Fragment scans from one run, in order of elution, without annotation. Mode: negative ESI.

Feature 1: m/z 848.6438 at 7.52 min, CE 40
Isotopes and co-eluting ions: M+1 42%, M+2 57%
Mass = 59.0127 78.9581 163.2026 301.7845 303.2337 365.3399 402.1380 625.5419 718.2549 788.6581 812.6642 841.3683
INTENSITY = 40 57 27 26 77 31 31 29 25 46 100 27

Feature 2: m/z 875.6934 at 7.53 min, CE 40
Mass = 61.9870 78.9578 168.0425 815.6661
INTENSITY = 100 53 12 22

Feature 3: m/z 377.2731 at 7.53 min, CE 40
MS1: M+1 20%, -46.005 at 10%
Mass = 60.4780 64.4452 104.4212 116.7540 121.3009 135.3822 142.4254 188.4303 234.0645 301.7721 301.8125
INTENSITY = 33 33 30 35 36 32 34 41 35 69 100

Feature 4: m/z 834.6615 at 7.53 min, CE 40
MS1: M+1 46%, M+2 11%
Mass = 59.0128 78.9579 255.2328 283.2653 301.7794 301.8129 311.2952 425.4096 760.6171
INTENSITY = 39 21 100 19 22 10 72 10 67

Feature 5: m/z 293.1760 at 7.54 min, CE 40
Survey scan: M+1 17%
Mass = 71.0129 96.9595 136.0885 177.0922 192.1149 193.1589 205.1237 220.1464 221.1293 221.1542 236.1051 249.1847 293.1759
INTENSITY = 6 7 17 6 21 39 7 50 4 100 74 13 30

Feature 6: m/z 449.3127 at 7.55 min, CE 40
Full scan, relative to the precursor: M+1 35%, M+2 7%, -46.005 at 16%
Mass = 52.0313 72.0947 127.0442 214.2544 259.3264 301.7795 336.0750
INTENSITY = 57 56 66 73 66 100 66

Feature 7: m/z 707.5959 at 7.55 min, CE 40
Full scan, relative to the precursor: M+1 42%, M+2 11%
Mass = 61.9870
INTENSITY = 100

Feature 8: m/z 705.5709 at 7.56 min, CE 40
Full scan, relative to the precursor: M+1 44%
Mass = 59.0125 69.0904 112.9845 301.8044 340.7242 343.9460 389.8735 390.3820 645.6094
INTENSITY = 100 5 6 8 4 6 5 6 30

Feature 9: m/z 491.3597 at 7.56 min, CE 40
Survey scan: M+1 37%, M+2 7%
Mass = 91.1272 187.1130 195.8449 247.1359 301.7710 301.8131
INTENSITY = 37 34 36 37 100 71

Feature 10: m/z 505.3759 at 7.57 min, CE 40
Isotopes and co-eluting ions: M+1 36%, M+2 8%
Mass = 59.0126 301.8072 445.3543
INTENSITY = 100 6 8

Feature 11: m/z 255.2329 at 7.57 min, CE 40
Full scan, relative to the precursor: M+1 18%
Mass = 204.8063 255.2328
INTENSITY = 1 100

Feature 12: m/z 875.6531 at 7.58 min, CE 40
Mass = 61.9871 78.9579 168.0422 815.6656
INTENSITY = 93 100 25 43

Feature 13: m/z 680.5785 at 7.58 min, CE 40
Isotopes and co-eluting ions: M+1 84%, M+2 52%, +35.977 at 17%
Mass = 59.0128 75.9082 88.0034 226.0005 620.5963
INTENSITY = 100 29 30 29 39

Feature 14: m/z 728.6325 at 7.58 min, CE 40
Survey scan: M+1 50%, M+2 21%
Mass = 83.0240 301.8061
INTENSITY = 100 8

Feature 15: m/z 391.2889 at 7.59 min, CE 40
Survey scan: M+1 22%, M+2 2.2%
Mass = 59.0126
INTENSITY = 100

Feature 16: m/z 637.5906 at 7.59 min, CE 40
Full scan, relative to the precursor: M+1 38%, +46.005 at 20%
Mass = 112.9842 301.7868 505.3241 560.5894
INTENSITY = 51 100 54 51

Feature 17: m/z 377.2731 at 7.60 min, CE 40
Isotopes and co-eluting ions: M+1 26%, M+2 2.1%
Mass = 52.6855 54.7050 71.0797 79.8425 83.0398 301.7957 339.5869
INTENSITY = 20 20 25 19 17 100 20

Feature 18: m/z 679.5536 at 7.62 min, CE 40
Mass = 59.0126 100.9763 133.0376 165.8145 301.7781 619.5850
INTENSITY = 100 8 7 7 7 15

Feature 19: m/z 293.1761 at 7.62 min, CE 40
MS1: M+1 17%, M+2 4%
Mass = 71.0129 96.9591 136.0884 177.0909 192.1153 193.1593 205.1228 220.1466 221.1544 236.1053 249.1853 293.1768
INTENSITY = 7 5 19 5 19 42 7 55 100 70 14 42

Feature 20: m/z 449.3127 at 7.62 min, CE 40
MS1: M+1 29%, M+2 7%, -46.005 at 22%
Mass = 50.3198 51.3066 69.2576 102.2096 107.4434 146.4824 169.1060 191.3140 269.7666 294.3819 301.7805
INTENSITY = 47 45 56 51 56 55 50 50 52 61 100

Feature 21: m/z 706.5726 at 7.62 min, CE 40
Mass = 59.0125 60.0160 62.9979 65.9617 68.9948 112.9854 113.8753 274.7081 301.7993 646.6043
INTENSITY = 100 6 5 5 8 6 5 5 7 23

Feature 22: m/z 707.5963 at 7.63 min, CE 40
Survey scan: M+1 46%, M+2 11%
Mass = 61.9870
INTENSITY = 100

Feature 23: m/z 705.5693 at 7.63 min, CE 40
Mass = 59.0125 68.9946 112.9841 390.3750 391.3765 645.6067
INTENSITY = 100 6 5 6 6 34

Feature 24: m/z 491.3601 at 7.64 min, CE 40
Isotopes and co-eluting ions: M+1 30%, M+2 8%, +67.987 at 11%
Mass = 215.8422 301.7900 323.6535 435.0413
INTENSITY = 50 100 33 34

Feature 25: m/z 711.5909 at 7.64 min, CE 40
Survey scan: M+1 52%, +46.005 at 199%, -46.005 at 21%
Mass = 61.9871
INTENSITY = 100

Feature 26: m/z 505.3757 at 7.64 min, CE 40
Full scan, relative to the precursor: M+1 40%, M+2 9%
Mass = 59.0125 301.7988 445.3519
INTENSITY = 100 10 8

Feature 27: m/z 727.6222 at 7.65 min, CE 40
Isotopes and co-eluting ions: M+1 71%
Mass = 61.9871 301.8014
INTENSITY = 100 5

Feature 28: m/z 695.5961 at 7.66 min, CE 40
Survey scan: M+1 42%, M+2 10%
Mass = 61.9871
INTENSITY = 100

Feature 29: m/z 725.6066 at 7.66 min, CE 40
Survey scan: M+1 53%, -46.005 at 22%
Mass = 61.9871 301.7946 665.6300
INTENSITY = 100 4 4

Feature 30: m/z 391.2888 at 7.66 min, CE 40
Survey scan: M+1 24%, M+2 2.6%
Mass = 59.0125
INTENSITY = 100

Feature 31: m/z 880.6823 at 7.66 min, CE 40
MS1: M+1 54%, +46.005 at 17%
Mass = 78.9579 215.2691 259.8303 301.7636 301.8037 303.2328 806.6426
INTENSITY = 13 8 8 13 27 100 34

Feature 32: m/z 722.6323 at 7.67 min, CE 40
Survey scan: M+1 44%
Mass = 56.0712 61.9872 83.0240 88.0034 211.9670 297.8054 301.8035 323.1900 335.3343 347.0512 349.1191 662.6075
INTENSITY = 9 12 18 11 9 10 29 11 12 9 10 100

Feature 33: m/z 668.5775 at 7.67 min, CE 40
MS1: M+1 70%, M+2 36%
Mass = 119.0653 129.1520 301.7932 391.1497
INTENSITY = 69 68 100 68

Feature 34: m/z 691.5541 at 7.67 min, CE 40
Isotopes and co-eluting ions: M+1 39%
Mass = 61.1399 80.3325 80.8435 107.4516 120.3394 163.9176 178.2695 220.9629 301.7780
INTENSITY = 30 27 28 33 30 30 28 29 100

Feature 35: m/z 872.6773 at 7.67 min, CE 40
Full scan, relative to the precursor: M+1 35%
Mass = 61.9872 78.9578 139.9932 152.9949 281.2497 335.2962 337.3124 363.3278 367.3589 503.3527 785.6035 812.6609 818.3097 859.0482
INTENSITY = 44 94 14 32 24 38 62 43 46 14 25 100 14 15

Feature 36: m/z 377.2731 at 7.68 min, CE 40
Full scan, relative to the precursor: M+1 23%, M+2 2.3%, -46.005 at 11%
Mass = 60.1592 72.7961 90.4953 96.5582 301.7726 301.8145
INTENSITY = 24 28 30 27 100 54

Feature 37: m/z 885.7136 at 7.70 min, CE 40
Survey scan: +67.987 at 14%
Mass = 61.9870 78.9578 168.0423 811.6681 825.6871
INTENSITY = 30 100 23 6 44

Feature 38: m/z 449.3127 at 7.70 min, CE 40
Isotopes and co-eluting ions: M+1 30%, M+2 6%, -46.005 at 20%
Mass = 188.0818 215.7777 264.9976 266.7809 268.0299 301.7945
INTENSITY = 40 42 34 30 37 100

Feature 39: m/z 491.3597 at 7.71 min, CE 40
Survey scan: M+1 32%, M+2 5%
Mass = 54.0620 87.0862 153.8446 301.7968 372.3695
INTENSITY = 46 37 34 100 39

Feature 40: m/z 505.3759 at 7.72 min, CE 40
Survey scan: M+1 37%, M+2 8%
Mass = 59.0125 301.7878 445.3547
INTENSITY = 100 10 9

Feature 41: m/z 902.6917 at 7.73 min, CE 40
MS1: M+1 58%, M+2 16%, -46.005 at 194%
Mass = 69.9060 71.1057 78.9578 157.0974 168.0429 217.2039 227.2018 255.2320 301.7881 365.3432 393.3733 587.1989 825.6839 828.6591
INTENSITY = 8 8 86 11 23 9 32 90 13 58 13 10 12 100

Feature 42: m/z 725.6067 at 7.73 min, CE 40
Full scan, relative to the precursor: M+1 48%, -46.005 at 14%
Mass = 61.9870
INTENSITY = 100

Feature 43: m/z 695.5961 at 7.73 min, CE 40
Mass = 61.9871 301.8091
INTENSITY = 100 6

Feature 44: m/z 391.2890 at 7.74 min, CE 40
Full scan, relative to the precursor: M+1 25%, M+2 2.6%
Mass = 59.0125 301.7974
INTENSITY = 100 5

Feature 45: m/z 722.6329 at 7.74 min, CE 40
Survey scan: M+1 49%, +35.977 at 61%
Mass = 61.9871 67.0688 83.0240 84.0082 86.0168 237.7277 301.7905 335.3329 642.1633 662.6113
INTENSITY = 26 5 15 5 6 5 25 18 5 100

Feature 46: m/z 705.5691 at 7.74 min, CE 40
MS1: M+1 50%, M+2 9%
Mass = 59.0126 301.8044
INTENSITY = 100 5

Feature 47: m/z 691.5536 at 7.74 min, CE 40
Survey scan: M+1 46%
Mass = 95.4954 124.8377 144.3203 301.7763 301.8170
INTENSITY = 32 33 26 100 60

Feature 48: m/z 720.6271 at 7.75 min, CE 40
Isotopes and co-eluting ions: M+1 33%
Mass = 68.9944 83.0239 301.7777 301.8192 395.3835 400.0136
INTENSITY = 6 100 21 8 6 4

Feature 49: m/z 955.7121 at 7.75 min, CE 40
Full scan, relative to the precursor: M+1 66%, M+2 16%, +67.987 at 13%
Mass = 78.9582 100.1369 141.0159 168.0424 207.0619 301.7811 404.9123 723.4936 799.6692
INTENSITY = 20 5 100 11 5 7 5 5 20

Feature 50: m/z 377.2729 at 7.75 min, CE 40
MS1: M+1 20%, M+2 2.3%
Mass = 79.0387 102.1165 150.8936 254.8325 301.7896
INTENSITY = 25 24 27 22 100

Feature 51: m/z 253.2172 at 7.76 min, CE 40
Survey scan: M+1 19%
Mass = 161.8227 253.2172
INTENSITY = 2 100

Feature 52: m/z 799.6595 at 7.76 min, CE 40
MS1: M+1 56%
Mass = 78.9578 168.0422 799.6714
INTENSITY = 100 20 38

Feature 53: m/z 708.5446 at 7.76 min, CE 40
Mass = 59.0127 61.9870 183.2327 301.7911 662.6105
INTENSITY = 21 100 7 10 54

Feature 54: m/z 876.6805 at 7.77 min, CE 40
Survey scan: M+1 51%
Mass = 61.9871 78.9579 80.9624 168.0423 301.7930 799.6734 801.6759 802.6771
INTENSITY = 100 93 8 20 4 6 7 35

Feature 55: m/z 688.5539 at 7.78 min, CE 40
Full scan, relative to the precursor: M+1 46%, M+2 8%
Mass = 53.9124 59.0126 301.7984
INTENSITY = 19 100 82

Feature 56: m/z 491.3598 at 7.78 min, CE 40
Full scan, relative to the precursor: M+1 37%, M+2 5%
Mass = 52.9330 89.9465 99.0240 215.8460 289.1478 301.7717 301.8095 341.3381 360.7450 407.2113
INTENSITY = 46 47 47 57 46 92 100 46 44 49

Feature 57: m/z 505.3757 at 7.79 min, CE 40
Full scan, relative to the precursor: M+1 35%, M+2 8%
Mass = 59.0126 301.7806 445.3558
INTENSITY = 100 11 9

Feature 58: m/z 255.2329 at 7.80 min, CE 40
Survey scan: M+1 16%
Mass = 153.1250 255.2328
INTENSITY = 1 100

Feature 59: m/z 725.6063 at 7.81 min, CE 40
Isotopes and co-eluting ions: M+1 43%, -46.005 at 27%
Mass = 61.9870 301.7987
INTENSITY = 100 11

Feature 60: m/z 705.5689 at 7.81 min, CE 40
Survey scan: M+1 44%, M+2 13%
Mass = 59.0125 301.7839
INTENSITY = 100 4

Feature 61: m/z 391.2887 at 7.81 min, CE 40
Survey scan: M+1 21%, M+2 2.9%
Mass = 59.0126 301.7767
INTENSITY = 100 4

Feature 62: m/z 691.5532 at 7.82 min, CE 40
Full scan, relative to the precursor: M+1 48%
Mass = 301.7682 301.8094 364.8143 650.3998
INTENSITY = 53 100 29 28

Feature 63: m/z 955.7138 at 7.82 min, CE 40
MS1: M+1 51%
Mass = 78.9578 141.0158 168.0425 281.2491 282.2517 301.8034 391.3589 392.3624 799.6672 881.6859
INTENSITY = 26 100 4 19 8 16 7 6 19 14

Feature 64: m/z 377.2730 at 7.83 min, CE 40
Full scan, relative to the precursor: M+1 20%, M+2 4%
Mass = 92.0129 131.8683 301.7779 301.8194
INTENSITY = 20 25 100 32

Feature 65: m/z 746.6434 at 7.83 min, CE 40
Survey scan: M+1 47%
Mass = 68.9948 83.0239 112.9848
INTENSITY = 6 100 5

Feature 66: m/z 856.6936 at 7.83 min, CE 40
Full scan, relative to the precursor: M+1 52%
Mass = 78.9578 168.0424 301.7704 301.8132 431.8564 799.6718
INTENSITY = 100 37 10 8 5 57

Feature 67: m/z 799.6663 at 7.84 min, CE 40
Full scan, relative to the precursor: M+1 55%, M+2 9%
Mass = 78.9578 168.0422 799.6710
INTENSITY = 100 21 42

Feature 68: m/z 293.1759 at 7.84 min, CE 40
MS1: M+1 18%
Mass = 71.0128 96.9593 136.0880 177.0922 192.1150 193.1590 205.1232 220.1465 221.1542 236.1051 249.1864 293.1763
INTENSITY = 8 5 17 7 20 44 7 54 100 79 15 36

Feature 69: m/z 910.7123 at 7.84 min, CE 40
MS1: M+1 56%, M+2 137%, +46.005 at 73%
Mass = 83.0239 301.7776
INTENSITY = 100 7

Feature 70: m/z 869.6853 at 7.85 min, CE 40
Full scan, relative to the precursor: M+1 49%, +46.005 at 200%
Mass = 71.0126 89.0232 138.9059 301.7860 431.1229 646.6136 826.6814
INTENSITY = 53 24 18 98 21 35 100

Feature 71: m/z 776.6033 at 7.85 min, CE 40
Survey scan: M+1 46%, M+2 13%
Mass = 68.9945 100.0110 112.9844 136.8494 211.8205 289.9051 301.7930
INTENSITY = 100 5 96 5 5 5 8

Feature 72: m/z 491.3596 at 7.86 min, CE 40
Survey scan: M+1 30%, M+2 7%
Mass = 54.9040 67.0229 94.0822 235.8890 301.7821 409.3582
INTENSITY = 41 40 36 46 100 42

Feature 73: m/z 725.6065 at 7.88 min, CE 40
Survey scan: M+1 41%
Mass = 61.9871
INTENSITY = 100

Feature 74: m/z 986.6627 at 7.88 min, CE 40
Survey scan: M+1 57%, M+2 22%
Mass = 100.9327 115.9196 158.9745
INTENSITY = 4 100 26

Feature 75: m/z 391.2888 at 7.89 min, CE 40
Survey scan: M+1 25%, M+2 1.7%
Mass = 59.0126 301.7800
INTENSITY = 100 4

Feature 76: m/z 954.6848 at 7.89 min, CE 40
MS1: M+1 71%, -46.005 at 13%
Mass = 78.9580 122.0046 127.0001 281.2485 301.7846 391.3587 675.0920 796.4043 826.6793 880.6809
INTENSITY = 14 4 100 95 8 49 4 5 39 66

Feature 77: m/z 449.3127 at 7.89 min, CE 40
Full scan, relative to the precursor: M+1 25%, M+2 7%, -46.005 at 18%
Mass = 75.0792 266.2151 294.1522 301.7772 394.1728
INTENSITY = 77 65 79 100 67

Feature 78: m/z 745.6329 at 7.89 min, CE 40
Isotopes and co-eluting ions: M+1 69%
Mass = 61.9871
INTENSITY = 100

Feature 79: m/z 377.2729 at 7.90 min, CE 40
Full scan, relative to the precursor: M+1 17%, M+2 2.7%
Mass = 54.3929 68.0083 70.2926 71.4779 77.9719 90.1554 95.4905 301.7850
INTENSITY = 14 14 16 15 17 14 16 100

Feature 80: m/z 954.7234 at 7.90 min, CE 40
Mass = 78.9578 97.8526 126.9036 127.0002 168.0413 253.2180 281.2487 301.7889 391.3593 601.7659 628.5488 651.8095 826.6804 880.6816
INTENSITY = 17 5 5 100 5 5 78 22 41 4 4 4 34 64

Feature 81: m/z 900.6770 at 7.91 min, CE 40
Mass = 72.9918 78.9578 168.0422 266.9692 301.7842 325.9726 395.3896 419.9291 813.6327 826.6905
INTENSITY = 74 100 21 8 13 6 8 7 8 51

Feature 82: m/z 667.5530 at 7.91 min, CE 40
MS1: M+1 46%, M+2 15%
Mass = 58.3220 93.4650 301.7730 301.8096
INTENSITY = 72 69 100 81

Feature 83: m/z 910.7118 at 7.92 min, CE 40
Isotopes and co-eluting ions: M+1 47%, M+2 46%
Mass = 83.0239 301.7685 301.8077
INTENSITY = 100 4 6

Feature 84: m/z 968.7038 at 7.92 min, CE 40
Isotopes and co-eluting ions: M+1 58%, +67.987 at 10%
Mass = 71.0127 89.0233 141.0159 301.8014 826.6756 848.6586
INTENSITY = 8 9 100 15 83 27

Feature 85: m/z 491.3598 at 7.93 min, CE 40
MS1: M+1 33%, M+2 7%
Mass = 177.8706 301.7658 301.8066 411.0671 457.4774
INTENSITY = 38 44 100 33 36

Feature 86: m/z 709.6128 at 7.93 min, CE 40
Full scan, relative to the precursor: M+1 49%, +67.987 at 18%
Mass = 59.0128 61.9871 301.7704 301.8125
INTENSITY = 5 100 6 4

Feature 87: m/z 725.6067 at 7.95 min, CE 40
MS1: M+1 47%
Mass = 61.9870
INTENSITY = 100

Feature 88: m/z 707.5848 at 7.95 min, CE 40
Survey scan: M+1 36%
Mass = 59.0126 61.9872 301.7728 301.8124 390.3763 391.3778 647.6189
INTENSITY = 100 8 6 6 6 11 44

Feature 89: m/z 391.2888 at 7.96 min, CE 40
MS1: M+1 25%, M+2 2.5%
Mass = 59.0125 301.7883
INTENSITY = 100 4

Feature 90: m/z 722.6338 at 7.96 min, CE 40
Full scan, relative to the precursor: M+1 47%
Mass = 53.9310 61.9870 75.0080 112.9982 301.7781 337.3492 652.3236 662.6098
INTENSITY = 5 72 16 5 20 22 6 100

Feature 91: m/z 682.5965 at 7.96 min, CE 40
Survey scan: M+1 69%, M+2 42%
Mass = 59.0125 124.0073 152.1766 203.0235 271.2089 301.7727 301.8129 585.6587
INTENSITY = 100 9 8 8 7 15 16 8

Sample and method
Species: Homo sapiens
Instrument: Thermo Q Exactive HF hybrid Orbitrap
Sample: strain: A549; time: 4 days; material: A549 cells; treatment: mock infection (DMEM only)
Project: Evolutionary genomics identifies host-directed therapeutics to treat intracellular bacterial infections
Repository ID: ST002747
